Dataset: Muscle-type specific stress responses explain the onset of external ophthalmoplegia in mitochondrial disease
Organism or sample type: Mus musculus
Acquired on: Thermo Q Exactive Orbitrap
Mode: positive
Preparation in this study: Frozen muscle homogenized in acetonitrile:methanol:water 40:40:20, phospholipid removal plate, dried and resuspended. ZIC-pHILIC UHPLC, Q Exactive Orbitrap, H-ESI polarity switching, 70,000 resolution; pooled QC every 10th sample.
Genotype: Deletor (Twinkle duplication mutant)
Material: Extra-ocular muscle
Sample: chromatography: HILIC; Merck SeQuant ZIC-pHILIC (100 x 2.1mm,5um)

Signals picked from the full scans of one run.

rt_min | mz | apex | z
6.91 | 273.084 | 1.2e7 | 1
6.91 | 202.216 | 7.9e6 | 1
6.91 | 138.043 | 6.5e6 | 1
6.91 | 175.002 | 4.4e6 | 1
6.91 | 159.028 | 2.7e6 | 1
6.91 | 240.109 | 2.3e6 | 1
6.93 | 59.061 | 4.8e6 | -
6.95 | 61.040 | 7.1e7 | -
6.95 | 144.102 | 3.6e6 | -
6.96 | 61.040 | 6.9e7 | -
7.00 | 76.076 | 2.3e6 | -
7.02 | 61.040 | 2.4e6 | 1
7.04 | 102.066 | 3.5e6 | 1
7.06 | 144.102 | 1.1e7 | -
7.08 | 61.040 | 1.2e8 | 1
7.10 | 102.066 | 3.7e6 | 1
7.12 | 121.072 | 1.2e7 | 1
7.16 | 144.102 | 2.5e7 | 1
7.18 | 191.103 | 2.2e6 | 1
7.20 | 61.040 | 1.2e8 | 1
7.22 | 76.076 | 1.4e7 | 1
7.24 | 61.040 | 1.2e8 | -
7.24 | 59.061 | 5.8e6 | -
7.26 | 132.102 | 2.0e7 | -
7.28 | 202.180 | 8.3e6 | 1
7.28 | 74.096 | 5.5e6 | -
7.28 | 83.060 | 4.0e6 | -
7.28 | 86.096 | 3.5e6 | -
7.30 | 76.076 | 1.6e7 | 1
7.35 | 61.040 | 4.5e7 | -
7.35 | 118.086 | 2.2e7 | -
7.35 | 59.061 | 6.8e6 | -
7.35 | 262.165 | 5.8e6 | 1
7.35 | 241.155 | 2.7e6 | -
7.39 | 61.040 | 6.3e7 | -
7.39 | 83.060 | 3.5e6 | -
7.41 | 137.046 | 3.8e7 | -
7.41 | 359.103 | 1.2e7 | 1
7.41 | 268.140 | 4.4e6 | 1
7.43 | 74.096 | 5.3e6 | -
7.45 | 132.102 | 9.3e7 | 1
7.45 | 86.096 | 1.3e7 | 1
7.45 | 133.105 | 6.5e6 | 1
7.47 | 102.055 | 2.3e6 | -
7.49 | 162.076 | 4.4e6 | 1
7.49 | 145.061 | 2.4e6 | 1
7.51 | 189.087 | 2.9e6 | 1
7.53 | 59.061 | 9.0e6 | -
7.53 | 127.073 | 4.7e6 | -
7.55 | 85.028 | 2.2e6 | -
7.57 | 59.061 | 9.6e6 | -
7.63 | 58.065 | 2.4e6 | -
7.64 | 59.061 | 9.6e6 | -
7.66 | 205.121 | 2.9e6 | -
7.68 | 204.123 | 1.0e9 | 1
7.68 | 137.046 | 3.5e7 | -
7.68 | 127.073 | 1.6e7 | 1
7.68 | 85.028 | 4.0e6 | -
7.70 | 61.040 | 8.5e6 | -
7.70 | 59.073 | 2.2e6 | -
7.72 | 59.061 | 9.9e6 | -
7.72 | 204.131 | 7.4e6 | -
7.74 | 204.110 | 3.6e6 | -
7.74 | 58.065 | 3.6e6 | 1
7.80 | 58.065 | 4.9e6 | 1
7.80 | 118.081 | 2.5e6 | -
7.84 | 132.102 | 4.0e7 | -
7.84 | 138.049 | 1.3e7 | -
7.86 | 118.082 | 4.8e6 | -
7.86 | 118.090 | 3.6e6 | -
7.86 | 119.083 | 2.5e6 | -
7.88 | 83.060 | 4.0e6 | -
7.88 | 59.073 | 3.6e6 | -
7.90 | 118.086 | 6.0e8 | 1
7.90 | 235.165 | 4.1e6 | 1
7.90 | 400.182 | 4.1e6 | 1
7.92 | 138.049 | 1.9e7 | -
7.92 | 137.042 | 4.4e6 | -
7.92 | 176.139 | 4.2e6 | -
7.93 | 537.169 | 3.3e7 | 1
7.93 | 164.092 | 3.0e7 | 1
7.95 | 269.088 | 1.6e8 | 1
7.95 | 138.043 | 4.9e6 | 1
7.97 | 137.046 | 3.4e8 | -
7.97 | 139.050 | 2.8e7 | -
7.99 | 418.139 | 3.5e6 | 1
7.99 | 157.061 | 2.9e6 | -
7.99 | 372.151 | 2.3e6 | 1
8.01 | 150.058 | 4.0e7 | 1
8.01 | 133.032 | 1.4e7 | 1
8.01 | 218.139 | 3.7e6 | 1
8.01 | 327.141 | 3.1e6 | 1
8.01 | 137.041 | 2.5e6 | -
8.03 | 59.061 | 1.7e7 | -
8.03 | 74.096 | 4.7e6 | -
8.07 | 222.125 | 4.0e6 | 1
8.07 | 202.180 | 3.6e6 | 1
8.07 | 61.040 | 2.4e6 | -
8.09 | 139.050 | 5.2e7 | 1
8.09 | 59.061 | 1.9e7 | -
8.09 | 130.086 | 2.7e6 | 1
8.13 | 104.071 | 5.3e6 | -
8.15 | 248.149 | 3.9e7 | 1
8.15 | 201.052 | 1.0e7 | 1
8.15 | 83.060 | 3.6e6 | -
8.21 | 138.055 | 7.8e6 | -
8.32 | 59.061 | 2.8e7 | -
8.32 | 174.185 | 1.5e7 | 1
8.32 | 104.071 | 6.0e6 | -
8.32 | 473.178 | 4.4e6 | 1
8.32 | 83.060 | 3.2e6 | -
8.34 | 205.097 | 1.8e7 | 1
8.34 | 188.071 | 1.3e7 | 1
8.38 | 138.055 | 5.4e7 | -
8.44 | 59.061 | 2.9e7 | -
8.44 | 139.058 | 4.2e6 | 1
8.44 | 132.102 | 2.4e6 | -
8.50 | 59.061 | 2.9e7 | -
8.56 | 59.061 | 3.1e7 | 1
8.59 | 104.071 | 6.6e6 | -
8.63 | 59.061 | 3.2e7 | -
8.67 | 59.061 | 4.0e7 | -
8.67 | 112.050 | 2.8e6 | -
8.69 | 104.071 | 1.2e7 | -
8.71 | 224.128 | 4.6e6 | -
8.75 | 487.178 | 9.9e6 | 1
8.75 | 74.096 | 7.6e6 | -
8.75 | 138.055 | 5.5e6 | -
8.75 | 112.050 | 4.0e6 | 1
8.75 | 83.060 | 3.9e6 | -
8.77 | 59.061 | 3.5e7 | -
8.77 | 244.093 | 1.5e7 | 1
8.83 | 58.065 | 2.2e6 | -
8.85 | 72.081 | 6.9e6 | -
8.87 | 204.123 | 6.8e6 | 1
8.87 | 202.180 | 4.0e6 | 1
8.89 | 72.081 | 8.6e6 | -
8.91 | 59.061 | 3.9e7 | 1
8.91 | 171.113 | 4.2e6 | -
8.93 | 194.085 | 3.0e6 | 1
8.97 | 72.081 | 1.5e7 | 1
8.97 | 130.086 | 5.0e6 | -
8.97 | 119.090 | 4.9e6 | 1
8.98 | 58.065 | 1.1e7 | 1
9.00 | 118.086 | 9.1e7 | 1
9.00 | 212.095 | 3.4e7 | 1
9.00 | 74.096 | 6.6e6 | -
9.02 | 198.124 | 3.3e6 | 1
9.06 | 59.061 | 3.3e7 | -
9.06 | 58.065 | 1.2e7 | -
9.06 | 130.086 | 1.2e7 | 1
9.06 | 99.080 | 4.1e6 | 1
9.08 | 59.061 | 3.5e7 | -
9.10 | 116.107 | 1.4e8 | 1
9.12 | 58.065 | 1.4e7 | 1
9.14 | 74.097 | 5.8e6 | -
9.16 | 59.061 | 3.4e7 | 1
9.16 | 99.080 | 3.8e6 | -
9.18 | 58.065 | 1.4e7 | 1
9.18 | 134.118 | 2.3e6 | 1
9.20 | 170.092 | 1.8e7 | 1
9.20 | 83.060 | 2.8e6 | -
9.22 | 58.065 | 1.1e7 | -
9.26 | 116.071 | 1.2e8 | -
9.26 | 59.061 | 3.0e7 | -
9.26 | 58.065 | 9.2e6 | -
9.26 | 70.065 | 8.6e6 | -
9.30 | 160.097 | 6.4e6 | 1
9.30 | 119.090 | 2.5e6 | -
9.34 | 116.066 | 2.6e6 | 1
9.35 | 118.086 | 4.7e7 | -
9.35 | 59.061 | 3.5e7 | -
9.35 | 202.180 | 5.7e6 | 1
9.35 | 204.123 | 5.5e6 | -
9.35 | 137.046 | 5.1e6 | -
9.35 | 104.071 | 4.5e6 | -
9.35 | 123.055 | 4.3e6 | -
9.39 | 70.065 | 2.2e7 | 1
9.39 | 117.074 | 1.8e7 | 1
9.41 | 83.060 | 3.1e6 | -
9.43 | 267.137 | 8.0e6 | 1
9.43 | 74.097 | 6.1e6 | -
9.43 | 327.158 | 2.5e6 | 1
9.43 | 189.123 | 2.2e6 | 1
9.49 | 152.057 | 5.8e6 | -
9.51 | 162.112 | 2.6e7 | -
9.51 | 284.099 | 7.9e6 | 1
9.53 | 229.155 | 3.7e7 | 1
9.53 | 160.133 | 7.0e6 | -
9.55 | 182.081 | 3.8e7 | 1
9.55 | 165.055 | 4.6e6 | 1
9.55 | 117.074 | 3.6e6 | -
9.55 | 146.081 | 2.8e6 | 1
9.57 | 136.076 | 4.6e6 | 1
9.57 | 161.092 | 2.2e6 | -
9.59 | 169.036 | 4.1e6 | -
9.61 | 118.086 | 2.9e7 | 1
9.61 | 59.061 | 2.4e7 | -
9.61 | 166.053 | 1.1e7 | 1
9.61 | 143.082 | 5.5e6 | 1
9.67 | 162.112 | 1.5e9 | -
9.67 | 247.058 | 4.4e6 | -
9.68 | 263.132 | 2.6e6 | -
9.70 | 162.107 | 2.2e7 | -
9.70 | 162.105 | 1.8e7 | -
9.70 | 58.065 | 1.0e7 | 1
9.70 | 164.116 | 9.9e6 | 1
9.70 | 160.126 | 7.0e6 | -
9.70 | 162.101 | 4.8e6 | -
9.72 | 163.116 | 1.3e8 | 1
9.72 | 160.127 | 7.8e6 | -
9.72 | 162.122 | 5.3e6 | -
9.74 | 262.128 | 2.7e7 | -
9.74 | 162.119 | 1.3e7 | -
9.74 | 162.118 | 1.1e7 | -
9.74 | 58.065 | 7.7e6 | 1
9.74 | 162.167 | 3.2e6 | -
9.74 | 59.073 | 2.7e6 | -
9.74 | 60.081 | 2.4e6 | -
9.76 | 160.133 | 9.6e8 | 1
9.78 | 161.130 | 3.7e6 | -
9.80 | 160.140 | 7.3e6 | -
9.80 | 162.103 | 4.8e6 | -
9.80 | 141.999 | 3.5e6 | -
9.82 | 146.118 | 3.0e7 | 1
9.82 | 160.139 | 5.6e6 | -
9.84 | 118.086 | 2.6e7 | 1
9.84 | 175.108 | 1.7e7 | 1
9.86 | 357.213 | 6.6e6 | 1
9.88 | 248.113 | 1.0e7 | 1
9.90 | 385.129 | 8.8e6 | 1
9.90 | 201.016 | 2.3e6 | -
9.92 | 104.071 | 1.3e7 | 1
9.92 | 160.131 | 3.8e6 | -
9.92 | 574.094 | 3.2e6 | 1
9.94 | 118.086 | 3.0e7 | -
9.94 | 74.096 | 8.9e6 | -
9.94 | 83.060 | 4.0e6 | -
9.96 | 431.141 | 2.7e6 | 1
9.97 | 116.107 | 3.6e6 | -
9.97 | 137.046 | 2.4e6 | 1
10.01 | 172.170 | 2.5e6 | -
10.03 | 59.061 | 8.7e6 | -
10.07 | 59.061 | 8.9e6 | -
10.11 | 90.091 | 4.6e6 | 1
10.13 | 120.065 | 2.8e6 | -
10.19 | 212.102 | 2.7e6 | 1
10.21 | 241.129 | 1.5e8 | 1
10.21 | 170.092 | 4.9e6 | 1
10.21 | 83.060 | 2.9e6 | -
10.21 | 242.127 | 2.2e6 | -
10.23 | 176.128 | 4.8e6 | 1
10.23 | 102.055 | 2.9e6 | -
10.29 | 194.085 | 2.2e6 | 1
10.31 | 104.071 | 7.6e6 | -
10.31 | 74.060 | 6.7e6 | 1
10.31 | 102.055 | 5.7e6 | 1
10.31 | 90.055 | 2.4e6 | 1
10.32 | 120.066 | 5.9e7 | 1
10.34 | 126.022 | 3.1e7 | -
10.34 | 276.192 | 8.8e6 | 1
10.34 | 121.069 | 2.9e6 | 1
10.38 | 130.159 | 4.6e6 | 1
10.40 | 212.095 | 3.9e7 | 1
10.40 | 74.096 | 7.3e6 | -
10.40 | 83.060 | 3.7e6 | -
10.40 | 245.080 | 2.8e6 | 1
10.44 | 126.022 | 2.2e8 | -
10.50 | 348.070 | 4.7e6 | 1
10.54 | 108.011 | 4.2e6 | -
10.56 | 126.017 | 3.6e6 | -
10.58 | 128.026 | 3.4e6 | -
10.60 | 126.026 | 3.7e6 | -
10.62 | 258.110 | 7.3e8 | 1
10.62 | 501.066 | 2.3e7 | 1
10.62 | 626.080 | 1.3e7 | 1
10.62 | 127.021 | 3.9e6 | -
10.62 | 184.073 | 3.7e6 | -
10.64 | 126.022 | 4.6e8 | 1
10.64 | 251.036 | 1.1e8 | 1
10.64 | 376.051 | 3.4e7 | 1
10.64 | 518.092 | 1.1e7 | 1
10.64 | 393.077 | 7.2e6 | -
10.64 | 259.107 | 2.5e6 | -
10.65 | 143.048 | 2.1e7 | -
10.65 | 167.048 | 1.4e7 | 1
10.65 | 90.055 | 9.5e6 | -
10.65 | 643.107 | 2.8e6 | -
10.67 | 133.074 | 5.8e6 | -
10.67 | 126.017 | 3.6e6 | -
10.69 | 261.144 | 8.4e6 | 1
10.69 | 108.011 | 4.8e6 | -
10.69 | 127.021 | 4.0e6 | -
10.69 | 128.026 | 3.2e6 | -
10.71 | 389.179 | 3.1e6 | -
10.71 | 126.018 | 3.0e6 | -
10.71 | 59.061 | 2.9e6 | -
10.71 | 127.019 | 2.2e6 | -
10.73 | 132.116 | 4.2e6 | -
10.75 | 132.070 | 2.1e7 | -
10.77 | 465.099 | 4.3e6 | -
10.79 | 215.070 | 8.6e6 | -
10.79 | 507.120 | 6.6e6 | 1
10.79 | 132.091 | 5.6e6 | -
10.79 | 72.055 | 2.8e6 | -
10.81 | 132.116 | 7.4e6 | -
10.81 | 132.035 | 6.5e6 | -
10.81 | 132.060 | 5.2e6 | -
10.81 | 257.091 | 3.6e6 | -
10.83 | 90.055 | 6.9e7 | 1
10.83 | 132.081 | 3.0e7 | -
10.83 | 308.091 | 2.9e7 | 1
10.83 | 83.060 | 3.7e6 | -
10.85 | 513.175 | 5.0e6 | -
10.85 | 132.065 | 4.7e6 | -
10.87 | 132.072 | 3.4e7 | -
10.87 | 132.037 | 8.8e6 | -
10.87 | 87.079 | 3.5e6 | -
10.89 | 114.066 | 5.7e6 | -
10.89 | 132.062 | 5.4e6 | -
10.91 | 263.146 | 1.9e8 | 1
10.91 | 133.074 | 5.2e7 | 1
10.91 | 650.299 | 2.4e6 | -
10.92 | 132.077 | 4.7e9 | 1
10.92 | 525.285 | 1.2e7 | 1
10.92 | 519.230 | 1.1e7 | -
10.92 | 72.055 | 3.7e6 | -
10.92 | 264.143 | 3.5e6 | -
10.94 | 394.215 | 2.5e6 | -
10.96 | 278.146 | 2.9e6 | -
10.98 | 132.067 | 4.3e6 | -
10.98 | 249.156 | 4.3e6 | -
10.98 | 230.096 | 3.8e6 | -
10.98 | 132.096 | 3.3e6 | -
11.00 | 132.069 | 7.2e6 | -
11.00 | 132.092 | 5.8e6 | -
11.02 | 147.076 | 1.3e8 | 1
11.02 | 132.083 | 2.5e7 | -
11.02 | 132.062 | 3.6e6 | -
11.04 | 130.050 | 7.5e7 | 1
11.04 | 110.027 | 2.4e6 | -
11.06 | 133.061 | 4.4e6 | -
11.08 | 148.060 | 8.8e7 | 1
11.08 | 132.036 | 6.7e6 | -
11.08 | 84.044 | 4.9e6 | -
11.10 | 132.072 | 2.8e7 | -
11.10 | 132.118 | 4.5e6 | -
11.12 | 133.080 | 1.2e8 | -
11.12 | 102.055 | 2.5e6 | -
11.14 | 315.142 | 2.5e6 | -
11.16 | 118.086 | 2.0e7 | -
11.16 | 132.120 | 2.8e6 | -
11.16 | 132.101 | 2.6e6 | -
11.18 | 133.074 | 3.3e7 | -
11.18 | 74.096 | 7.3e6 | -
11.20 | 184.073 | 7.3e7 | 1
11.20 | 176.055 | 7.4e6 | 1
11.20 | 158.045 | 2.3e6 | -
11.23 | 104.071 | 1.3e7 | -
11.25 | 146.092 | 9.6e6 | -
11.25 | 132.037 | 2.8e6 | -
11.27 | 227.114 | 4.7e7 | 1
11.27 | 216.063 | 1.0e7 | 1
11.27 | 86.060 | 5.7e6 | -
11.27 | 156.077 | 3.8e6 | -
11.27 | 162.076 | 2.6e6 | -
11.29 | 87.044 | 1.0e7 | -
11.29 | 210.087 | 3.3e6 | -
11.29 | 60.081 | 3.1e6 | -
11.31 | 104.071 | 9.8e7 | 1
11.31 | 133.080 | 5.6e7 | -
11.31 | 106.050 | 3.9e6 | -
11.31 | 224.128 | 3.3e6 | -
11.33 | 59.061 | 3.1e6 | -
11.35 | 118.086 | 2.0e7 | -
11.35 | 86.060 | 1.5e7 | 1
11.35 | 134.045 | 1.0e7 | 1
11.37 | 87.044 | 1.4e7 | 1
11.37 | 560.079 | 1.0e7 | 1
11.41 | 173.021 | 2.1e7 | 1
11.41 | 106.050 | 1.1e7 | 1
11.41 | 489.115 | 1.1e7 | 1
11.41 | 76.039 | 6.5e6 | -
11.41 | 60.081 | 3.7e6 | 1
11.45 | 86.060 | 1.2e7 | -
11.47 | 87.044 | 5.3e6 | -
11.49 | 159.076 | 9.6e6 | -
11.49 | 74.096 | 8.2e6 | -
11.49 | 156.077 | 6.1e6 | -
11.51 | 106.086 | 1.4e7 | -
11.51 | 76.039 | 1.3e7 | 1
11.52 | 104.071 | 2.6e7 | -
11.52 | 212.043 | 1.2e7 | 1
11.52 | 59.061 | 2.4e6 | -
11.54 | 212.095 | 2.9e7 | 1
11.54 | 218.114 | 2.4e6 | 1
11.56 | 176.103 | 6.2e7 | 1
11.58 | 159.076 | 2.1e7 | 1
11.58 | 83.060 | 2.7e6 | -
11.62 | 106.086 | 2.1e7 | 1
